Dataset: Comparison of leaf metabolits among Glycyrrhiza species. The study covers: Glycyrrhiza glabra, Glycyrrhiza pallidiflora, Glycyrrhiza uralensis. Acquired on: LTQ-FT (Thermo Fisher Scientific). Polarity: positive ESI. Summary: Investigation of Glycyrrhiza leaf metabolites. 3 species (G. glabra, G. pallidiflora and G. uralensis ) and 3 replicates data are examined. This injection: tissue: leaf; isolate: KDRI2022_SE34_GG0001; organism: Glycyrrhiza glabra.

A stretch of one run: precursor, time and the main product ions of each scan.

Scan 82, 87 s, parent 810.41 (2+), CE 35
666.03 : 162; 680.02 : 513; 722.41 : 89; 736.53 : 999; 788.08 : 166; 793.57 : 59; 1065.47 : 99; 1164.51 : 209; 1165.64 : 78; 1221.52 : 94

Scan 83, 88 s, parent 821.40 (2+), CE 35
668.23 : 367; 682.28 : 566; 738.77 : 374; 799.19 : 388; 804.46 : 783; 812.66 : 999; 1133.55 : 378; 1169.51 : 462; 1226.50 : 543; 1246.62 : 459

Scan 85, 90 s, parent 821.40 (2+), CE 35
668.53 : 613; 682.53 : 717; 733.52 : 428; 739.00 : 560; 804.16 : 600; 812.70 : 999; 1133.49 : 335; 1169.45 : 427; 1226.54 : 437; 1246.53 : 372

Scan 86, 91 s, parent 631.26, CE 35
365.22 : 64; 387.23 : 61; 567.25 : 80; 599.32 : 999

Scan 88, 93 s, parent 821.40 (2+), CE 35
668.51 : 465; 682.52 : 641; 733.57 : 245; 738.96 : 277; 804.17 : 525; 812.74 : 999; 1133.49 : 300; 1169.52 : 370; 1226.54 : 425; 1246.58 : 317

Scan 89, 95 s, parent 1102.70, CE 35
485.27 : 118; 486.27 : 229; 487.29 : 93; 647.27 : 248; 648.34 : 290; 665.33 : 913; 666.31 : 999; 1043.94 : 101; 1044.60 : 142; 1084.62 : 441

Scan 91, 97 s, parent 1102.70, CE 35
485.34 : 222; 486.26 : 193; 607.40 : 111; 647.28 : 196; 648.22 : 267; 665.31 : 825; 666.38 : 999; 892.45 : 140; 1044.45 : 295; 1084.70 : 503

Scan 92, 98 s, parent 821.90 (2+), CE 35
668.66 : 591; 682.51 : 732; 739.12 : 534; 804.24 : 413; 812.71 : 999; 813.60 : 279; 1133.53 : 315; 1169.61 : 273; 1226.48 : 354; 1246.56 : 374

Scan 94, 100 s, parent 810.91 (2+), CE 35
666.09 : 200; 680.06 : 786; 722.45 : 150; 736.40 : 999; 737.01 : 741; 787.88 : 129; 788.54 : 138; 793.21 : 133; 1164.53 : 239; 1165.54 : 158

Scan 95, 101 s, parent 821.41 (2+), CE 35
668.54 : 522; 677.10 : 336; 682.66 : 850; 799.13 : 296; 804.24 : 586; 812.71 : 999; 813.58 : 351; 1169.44 : 297; 1226.50 : 399; 1246.60 : 363

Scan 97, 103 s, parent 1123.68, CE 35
994.59 : 72; 1037.65 : 41; 1065.63 : 999; 1105.65 : 241

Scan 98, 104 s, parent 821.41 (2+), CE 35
668.33 : 488; 682.50 : 855; 739.11 : 547; 804.54 : 754; 812.38 : 441; 813.12 : 999; 1133.60 : 433; 1169.51 : 423; 1226.47 : 574; 1246.60 : 554

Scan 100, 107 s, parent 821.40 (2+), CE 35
668.49 : 322; 682.25 : 442; 682.92 : 278; 739.05 : 379; 804.53 : 459; 812.85 : 999; 1133.54 : 243; 1169.50 : 308; 1226.52 : 411; 1246.60 : 253

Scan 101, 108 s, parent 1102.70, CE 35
485.22 : 213; 486.27 : 338; 647.36 : 238; 648.36 : 383; 665.29 : 999; 666.39 : 943; 892.39 : 142; 1044.56 : 396; 1084.06 : 119; 1084.82 : 495

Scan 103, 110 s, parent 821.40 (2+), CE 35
668.49 : 725; 682.32 : 714; 733.60 : 320; 738.95 : 531; 804.67 : 610; 812.72 : 999; 1133.50 : 404; 1169.50 : 396; 1226.51 : 455; 1246.56 : 369

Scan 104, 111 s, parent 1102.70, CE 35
486.36 : 198; 647.30 : 300; 648.30 : 244; 665.34 : 785; 666.40 : 999; 892.32 : 151; 893.35 : 127; 971.39 : 106; 1044.58 : 211; 1084.60 : 566

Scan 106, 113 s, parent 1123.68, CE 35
994.60 : 75; 1037.60 : 40; 1065.61 : 999; 1105.67 : 234

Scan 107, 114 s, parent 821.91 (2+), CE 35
668.58 : 549; 682.52 : 642; 739.05 : 311; 804.22 : 376; 805.10 : 256; 812.76 : 999; 1133.54 : 264; 1169.44 : 314; 1226.51 : 318; 1246.62 : 292

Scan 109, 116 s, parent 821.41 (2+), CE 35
668.50 : 501; 682.27 : 591; 682.90 : 270; 739.00 : 396; 804.12 : 497; 812.92 : 999; 1133.51 : 320; 1169.49 : 323; 1226.52 : 370; 1246.51 : 324

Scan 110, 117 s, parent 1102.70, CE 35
485.25 : 246; 486.28 : 272; 487.32 : 130; 647.23 : 174; 648.34 : 365; 665.30 : 644; 666.35 : 999; 892.46 : 175; 1044.40 : 332; 1084.59 : 454

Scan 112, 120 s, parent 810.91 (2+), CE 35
666.11 : 146; 679.81 : 322; 680.48 : 288; 722.60 : 135; 736.59 : 999; 788.12 : 190; 793.18 : 78; 1164.51 : 189; 1165.53 : 107; 1221.57 : 92

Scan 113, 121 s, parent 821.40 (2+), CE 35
668.53 : 580; 682.54 : 709; 690.99 : 252; 739.04 : 534; 804.54 : 652; 812.72 : 999; 813.61 : 333; 1133.50 : 268; 1169.50 : 382; 1226.46 : 316

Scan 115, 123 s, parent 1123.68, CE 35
994.55 : 75; 1065.64 : 999; 1105.65 : 249

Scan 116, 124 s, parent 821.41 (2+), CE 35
668.53 : 757; 682.48 : 999; 739.01 : 532; 804.54 : 582; 812.42 : 434; 813.03 : 776; 1133.47 : 430; 1169.49 : 413; 1226.54 : 513; 1246.62 : 525

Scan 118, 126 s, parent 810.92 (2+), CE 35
665.87 : 128; 679.85 : 490; 680.52 : 389; 722.63 : 212; 736.35 : 999; 737.02 : 767; 788.16 : 312; 1164.48 : 251; 1165.54 : 125; 1221.57 : 139

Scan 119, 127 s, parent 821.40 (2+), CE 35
668.29 : 557; 682.30 : 898; 733.62 : 456; 804.19 : 999; 812.44 : 560; 813.04 : 935; 1133.53 : 519; 1169.44 : 698; 1226.44 : 639; 1246.57 : 487

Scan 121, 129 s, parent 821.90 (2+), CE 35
668.61 : 624; 682.28 : 539; 683.06 : 347; 739.03 : 489; 804.26 : 396; 812.72 : 999; 813.55 : 312; 1169.50 : 347; 1226.49 : 395; 1246.61 : 326

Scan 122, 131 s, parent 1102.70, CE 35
339.17 : 58; 485.35 : 175; 486.34 : 211; 608.40 : 103; 647.22 : 99; 648.29 : 183; 665.29 : 676; 666.29 : 999; 1044.39 : 205; 1084.66 : 570

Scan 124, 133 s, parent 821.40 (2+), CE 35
668.58 : 543; 682.54 : 751; 739.05 : 327; 804.35 : 637; 812.70 : 999; 813.62 : 302; 1133.45 : 296; 1169.48 : 299; 1226.56 : 429; 1246.63 : 337

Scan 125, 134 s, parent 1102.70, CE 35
485.65 : 183; 607.52 : 93; 647.36 : 247; 648.44 : 187; 665.23 : 551; 666.26 : 999; 892.36 : 112; 971.43 : 83; 1044.32 : 254; 1084.66 : 322

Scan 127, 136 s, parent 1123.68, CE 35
994.61 : 76; 1065.62 : 999; 1105.65 : 251

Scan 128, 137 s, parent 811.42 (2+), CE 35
666.51 : 102; 680.14 : 528; 681.03 : 139; 723.05 : 115; 736.72 : 999; 737.49 : 280; 788.23 : 187; 793.94 : 78; 1164.55 : 105; 1165.55 : 157

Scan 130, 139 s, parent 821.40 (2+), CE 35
668.22 : 340; 682.36 : 536; 725.02 : 323; 738.85 : 335; 804.17 : 478; 812.70 : 999; 1169.47 : 462; 1226.48 : 618; 1227.52 : 356; 1246.53 : 385

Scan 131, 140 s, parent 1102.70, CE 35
485.31 : 212; 486.35 : 183; 647.31 : 106; 648.40 : 184; 665.30 : 579; 666.37 : 999; 892.46 : 69; 989.40 : 58; 1044.44 : 278; 1084.63 : 345

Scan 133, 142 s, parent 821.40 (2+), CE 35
668.51 : 506; 682.47 : 750; 739.03 : 382; 799.12 : 313; 804.57 : 635; 812.67 : 999; 1133.52 : 371; 1169.43 : 360; 1226.49 : 403; 1246.60 : 444

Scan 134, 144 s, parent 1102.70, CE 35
485.44 : 141; 486.37 : 152; 608.38 : 103; 647.41 : 153; 648.42 : 295; 665.32 : 585; 666.29 : 999; 892.39 : 99; 1044.54 : 354; 1084.71 : 505

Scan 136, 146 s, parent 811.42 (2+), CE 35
666.56 : 145; 680.18 : 468; 680.98 : 123; 722.81 : 147; 736.71 : 999; 737.52 : 283; 788.33 : 199; 793.72 : 87; 1164.55 : 113; 1165.55 : 152

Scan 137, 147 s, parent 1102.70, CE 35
486.34 : 218; 607.18 : 143; 647.29 : 236; 648.38 : 324; 665.27 : 862; 666.37 : 999; 892.74 : 130; 893.46 : 126; 1044.40 : 375; 1084.58 : 644

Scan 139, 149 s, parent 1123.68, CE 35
994.56 : 78; 1065.65 : 999; 1105.69 : 253

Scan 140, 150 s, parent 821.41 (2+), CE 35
668.26 : 415; 682.24 : 512; 682.96 : 305; 691.05 : 294; 739.06 : 556; 804.20 : 580; 812.70 : 999; 1169.53 : 483; 1226.52 : 577; 1246.59 : 432

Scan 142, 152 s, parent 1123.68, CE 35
994.55 : 75; 1065.61 : 999; 1105.64 : 235

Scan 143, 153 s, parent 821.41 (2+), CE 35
668.58 : 664; 682.54 : 918; 738.99 : 410; 804.57 : 750; 812.35 : 456; 813.06 : 999; 1133.56 : 359; 1169.45 : 404; 1226.53 : 374; 1246.61 : 425

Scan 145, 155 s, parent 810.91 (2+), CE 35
665.86 : 108; 680.05 : 538; 722.61 : 149; 736.55 : 999; 737.40 : 121; 788.08 : 192; 793.51 : 77; 1065.50 : 85; 1164.53 : 192; 1165.56 : 112

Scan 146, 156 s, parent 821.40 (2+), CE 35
677.10 : 533; 682.23 : 973; 799.11 : 553; 804.54 : 999; 812.41 : 563; 813.15 : 769; 1133.49 : 557; 1169.44 : 543; 1226.53 : 798; 1246.57 : 733

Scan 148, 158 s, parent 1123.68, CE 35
994.54 : 78; 1037.64 : 42; 1065.61 : 999; 1105.66 : 241

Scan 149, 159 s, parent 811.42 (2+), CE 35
666.19 : 137; 680.14 : 516; 680.99 : 141; 722.74 : 132; 736.68 : 999; 737.47 : 238; 788.53 : 160; 1164.52 : 130; 1165.58 : 168; 1222.63 : 73

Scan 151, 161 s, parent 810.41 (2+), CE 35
666.05 : 182; 680.01 : 618; 722.56 : 165; 736.54 : 999; 787.88 : 146; 788.51 : 103; 793.14 : 106; 1164.48 : 208; 1165.59 : 108; 1221.54 : 123

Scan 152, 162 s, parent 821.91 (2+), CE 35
668.57 : 486; 682.28 : 535; 739.13 : 396; 804.17 : 487; 805.02 : 340; 812.69 : 999; 813.56 : 458; 1169.45 : 388; 1226.56 : 373; 1246.58 : 329

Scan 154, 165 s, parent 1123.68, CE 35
994.56 : 74; 1037.64 : 40; 1065.62 : 999; 1105.63 : 241

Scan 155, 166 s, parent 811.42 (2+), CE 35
666.15 : 148; 680.16 : 562; 680.99 : 130; 722.75 : 141; 736.65 : 999; 737.52 : 287; 788.58 : 192; 1065.53 : 79; 1164.56 : 156; 1165.56 : 161

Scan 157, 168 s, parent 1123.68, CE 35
994.56 : 78; 1037.60 : 44; 1065.65 : 999; 1066.60 : 49; 1105.68 : 236

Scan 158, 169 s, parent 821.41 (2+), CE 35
668.29 : 361; 682.44 : 999; 738.98 : 567; 804.20 : 757; 812.38 : 487; 813.15 : 581; 1133.47 : 373; 1169.48 : 381; 1226.52 : 529; 1246.59 : 401

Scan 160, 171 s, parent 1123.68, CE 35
994.60 : 78; 1065.63 : 999; 1105.64 : 240

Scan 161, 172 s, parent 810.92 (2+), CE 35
666.09 : 220; 679.79 : 472; 680.48 : 458; 723.05 : 143; 736.30 : 999; 736.99 : 882; 788.17 : 313; 1164.51 : 263; 1165.62 : 161; 1221.55 : 122

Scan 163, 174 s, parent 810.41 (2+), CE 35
665.90 : 109; 680.02 : 503; 722.61 : 153; 736.53 : 999; 787.85 : 100; 793.17 : 85; 1065.48 : 84; 1164.53 : 193; 1165.60 : 70; 1221.58 : 93

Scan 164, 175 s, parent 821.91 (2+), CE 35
668.53 : 375; 682.26 : 424; 682.94 : 293; 725.05 : 300; 799.16 : 357; 804.36 : 547; 812.76 : 999; 813.55 : 286; 1226.54 : 306; 1246.53 : 313

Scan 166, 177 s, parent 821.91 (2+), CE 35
668.54 : 510; 682.57 : 832; 739.07 : 468; 804.16 : 494; 812.69 : 999; 813.42 : 366; 1133.47 : 303; 1169.52 : 409; 1226.52 : 426; 1246.61 : 347

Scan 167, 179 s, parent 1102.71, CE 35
485.30 : 181; 486.28 : 165; 608.51 : 87; 647.33 : 99; 648.31 : 252; 665.25 : 699; 666.39 : 999; 892.51 : 144; 1044.55 : 283; 1084.55 : 404

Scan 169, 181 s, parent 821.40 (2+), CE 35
668.21 : 380; 677.05 : 343; 682.41 : 999; 739.04 : 518; 804.28 : 639; 812.74 : 959; 1133.47 : 402; 1169.52 : 383; 1226.54 : 493; 1246.55 : 372

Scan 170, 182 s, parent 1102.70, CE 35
485.41 : 179; 486.32 : 236; 608.40 : 111; 647.45 : 208; 648.42 : 294; 665.30 : 720; 666.36 : 999; 892.32 : 174; 1044.41 : 401; 1084.54 : 550
